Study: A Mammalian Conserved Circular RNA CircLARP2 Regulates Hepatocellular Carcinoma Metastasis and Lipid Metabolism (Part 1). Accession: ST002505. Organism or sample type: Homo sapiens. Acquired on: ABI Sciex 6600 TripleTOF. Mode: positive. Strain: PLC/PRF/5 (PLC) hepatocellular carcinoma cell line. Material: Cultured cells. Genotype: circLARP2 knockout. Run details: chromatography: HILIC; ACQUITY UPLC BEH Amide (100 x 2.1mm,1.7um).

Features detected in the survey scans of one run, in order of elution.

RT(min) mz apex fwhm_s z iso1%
7.89 374.153 2.5e3 6 - -
7.89 308.089 2.4e3 20 - -
7.89 546.204 2.2e3 6 - -
7.89 470.101 2.1e3 5 - -
7.89 600.284 2.1e3 3 - -
7.89 759.679 2.1e3 3 3 76
7.90 878.319 5.5e3 8 3 107
7.90 353.015 3.6e3 10 - -
7.90 1053.778 3.5e3 8 - -
7.90 753.277 2.7e3 7 - -
7.90 417.161 2.4e3 7 - -
7.90 623.007 2.3e3 5 - -
7.91 320.106 1.2e4 5 1 16
7.91 157.060 7.2e3 53 - -
7.91 324.058 5.8e3 7 - -
7.91 364.131 3.8e3 4 - -
7.91 273.035 3.8e3 10 - -
7.91 338.039 2.4e3 6 - -
7.91 417.155 2.3e3 6 - -
7.93 429.037 7.6e3 16 - -
7.93 696.980 7.1e3 5 - -
7.93 204.153 4.0e3 13 - -
7.93 274.013 3.9e3 14 - -
7.93 360.137 2.9e3 5 - -
7.93 259.111 2.6e3 18 - -
7.93 718.963 2.1e3 5 - -
7.94 200.067 4.2e3 14 - -
7.94 364.061 2.9e3 12 - -
7.94 307.031 2.6e3 5 - -
7.94 345.140 2.5e3 25 - -
7.95 391.146 6.8e3 5 1 26
7.95 444.027 5.4e3 3 - -
7.95 350.117 5.0e3 4 - -
7.95 277.139 2.6e3 11 - -
7.95 553.779 2.3e3 5 - -
7.95 195.976 2.2e3 8 - -
7.97 247.093 1.7e4 11 1 14
7.97 304.160 1.3e4 15 - -
7.97 250.092 4.5e3 20 - -
7.97 303.046 4.1e3 9 - -
